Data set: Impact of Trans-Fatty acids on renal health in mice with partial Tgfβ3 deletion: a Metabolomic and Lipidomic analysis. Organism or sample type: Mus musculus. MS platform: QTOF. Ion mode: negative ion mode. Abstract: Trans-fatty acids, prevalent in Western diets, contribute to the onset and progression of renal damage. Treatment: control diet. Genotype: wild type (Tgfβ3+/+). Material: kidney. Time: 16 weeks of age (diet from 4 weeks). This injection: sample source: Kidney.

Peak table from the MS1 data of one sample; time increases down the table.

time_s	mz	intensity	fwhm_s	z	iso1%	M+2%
1963	534.807	1.2e3	10	-	-	-
1963	404.981	1.1e3	10	-	-	-
1964	164.928	3.7e3	12	-	-	-
1964	162.983	3.3e3	11	-	-	-
1964	191.946	2.9e3	9	-	-	-
1964	456.861	2.4e3	19	-	-	-
1964	126.936	1.9e3	63	-	-	-
1964	437.815	1.8e3	9	-	-	-
1964	178.952	1.8e3	12	-	-	-
1964	86.977	1.7e3	11	-	-	-
1964	294.885	1.7e3	6	-	-	-
1964	379.976	1.7e3	6	-	-	-
1964	123.005	1.4e3	13	-	-	-
1964	508.875	1.4e3	17	-	-	-
1964	482.811	1.2e3	10	-	-	-
1964	592.835	1.2e3	24	-	-	-
1964	654.805	1.1e3	13	-	-	-
1964	303.862	1.1e3	15	-	-	-
1964	267.934	1.1e3	13	-	-	-
1964	505.802	1.1e3	4	-	-	-
1964	421.840	1.0e3	7	-	-	-
1964	246.936	1.0e3	13	-	-	-
1964	256.893	1.0e3	6	-	-	-
1964	258.984	1.0e3	5	-	-	-
1965	173.870	2.5e3	13	-	-	-
1965	144.992	2.1e3	21	-	-	-
1965	524.041	1.6e3	7	-	-	-
1965	263.867	1.6e3	15	-	-	-
1965	605.159	1.2e3	11	-	-	-
1965	325.053	1.1e3	5	-	-	-
1965	181.992	1.1e3	38	-	-	-
1966	217.861	3.5e3	14	-	-	-
1966	290.091	3.3e3	9	-	-	-
1966	466.036	3.2e3	8	-	-	-
1966	456.007	2.4e3	6	-	-	-
1966	480.016	1.7e3	7	-	-	-
1966	393.113	1.4e3	7	-	-	-
1966	165.979	1.1e3	10	-	-	-
1966	416.846	1.1e3	14	-	-	-
1967	485.140	3.7e3	9	1	28	-
